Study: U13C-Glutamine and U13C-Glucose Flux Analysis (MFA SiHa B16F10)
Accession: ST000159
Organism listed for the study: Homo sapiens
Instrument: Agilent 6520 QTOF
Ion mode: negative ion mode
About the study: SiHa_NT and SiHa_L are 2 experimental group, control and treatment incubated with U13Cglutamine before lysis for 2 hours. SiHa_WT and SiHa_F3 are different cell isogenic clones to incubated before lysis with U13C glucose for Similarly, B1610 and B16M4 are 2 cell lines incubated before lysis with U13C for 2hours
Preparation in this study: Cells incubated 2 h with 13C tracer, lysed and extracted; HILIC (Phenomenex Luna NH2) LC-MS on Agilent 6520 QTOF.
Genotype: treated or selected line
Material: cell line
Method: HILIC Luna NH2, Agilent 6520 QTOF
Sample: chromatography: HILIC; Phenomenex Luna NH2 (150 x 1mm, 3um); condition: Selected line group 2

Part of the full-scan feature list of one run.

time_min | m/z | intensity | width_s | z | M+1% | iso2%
26.86 | 196.906 | 3.9e3 | 211 | - | - | -
26.88 | 214.914 | 5.1e3 | 401 | - | - | -
26.89 | 232.925 | 6.5e4 | 435 | - | - | -
27.01 | 194.931 | 6.0e3 | 7 | - | - | -
27.13 | 235.182 | 1.2e4 | 19 | - | - | -
27.16 | 433.294 | 3.7e3 | 60 | - | - | -
27.18 | 290.060 | 6.1e3 | 17 | - | - | -
27.21 | 271.102 | 5.2e4 | 18 | - | - | -
27.21 | 211.080 | 4.5e4 | 17 | 1 | 15 | 6
27.21 | 59.016 | 3.1e4 | 18 | 1 | 3 | -
27.21 | 93.036 | 2.3e4 | 18 | 1 | 7 | -
27.23 | 289.058 | 2.5e4 | 18 | - | - | -
27.26 | 272.104 | 1.0e4 | 17 | - | - | -
27.29 | 194.935 | 4.8e3 | 27 | - | - | -
27.29 | 439.114 | 4.3e3 | 25 | 1 | 26 | -
27.33 | 227.203 | 1.2e4 | 22 | 1 | 18 | -
27.34 | 265.149 | 6.4e4 | 21 | 1 | 15 | 6
27.36 | 255.233 | 6.2e3 | 21 | 1 | 21 | -
27.38 | 194.906 | 5.2e3 | 47 | - | - | -
27.41 | 285.099 | 2.9e4 | 20 | 1 | 25 | 12
27.41 | 345.117 | 8.4e3 | 16 | 1 | 27 | -
27.56 | 283.265 | 8.5e3 | 22 | - | - | -
27.66 | 359.118 | 5.6e3 | 23 | 1 | 39 | 21
27.69 | 543.100 | 9.9e3 | 29 | 1 | 44 | 28
27.78 | 465.170 | 3.4e4 | 23 | 1 | 36 | 15
27.79 | 405.156 | 1.5e5 | 22 | 1 | 31 | 12
27.81 | 441.133 | 3.3e4 | 21 | 1 | 31 | 46
27.81 | 194.924 | 4.0e3 | 7 | - | - | -
28.04 | 286.912 | 6.2e3 | 263 | - | - | -
28.08 | 398.863 | 4.8e3 | 176 | - | - | -
28.11 | 263.005 | 1.1e4 | 213 | - | - | -
28.14 | 479.175 | 7.6e3 | 30 | - | - | -
28.21 | 395.868 | 5.6e3 | 152 | - | - | -
28.24 | 474.842 | 1.5e4 | 181 | - | - | -
28.41 | 476.840 | 4.5e3 | 136 | 1 | 34 | -
28.43 | 456.832 | 5.1e3 | 173 | - | - | -
28.44 | 473.845 | 3.6e3 | 139 | - | - | -
28.61 | 331.268 | 2.7e4 | 52 | 1 | 27 | -
28.61 | 409.244 | 5.3e3 | 52 | 1 | 35 | -
28.61 | 475.842 | 5.3e3 | 173 | - | - | -
28.69 | 391.289 | 2.8e4 | 50 | 1 | 28 | -
28.73 | 635.208 | 7.0e3 | 35 | - | - | -
28.74 | 599.232 | 2.1e4 | 37 | 1 | 47 | -
28.74 | 637.208 | 4.2e3 | 35 | 1 | 42 | 23
29.66 | 329.288 | 7.1e3 | 62 | - | - | -
29.69 | 389.309 | 2.0e4 | 66 | 1 | 32 | -
29.69 | 745.557 | 3.8e3 | 104 | - | - | -
29.76 | 744.554 | 8.5e3 | 105 | - | - | -
30.07 | 210.928 | 3.9e3 | 207 | - | - | -
30.86 | 271.099 | 3.8e3 | 118 | - | - | -
30.89 | 417.072 | 8.4e3 | 4 | - | - | -
30.89 | 435.082 | 4.0e3 | 5 | - | - | -
31.19 | 846.629 | 4.2e3 | 145 | - | - | -
31.24 | 848.612 | 4.3e3 | 130 | - | - | -
31.54 | 247.045 | 3.7e3 | 141 | - | - | -
32.69 | 965.998 | 1.4e4 | 4 | - | - | -
32.69 | 1040.037 | 9.8e3 | 4 | - | - | -
33.21 | 417.072 | 1.0e4 | 5 | - | - | -
33.21 | 435.084 | 4.3e3 | 7 | - | - | -
34.71 | 247.044 | 4.5e3 | 183 | - | - | -
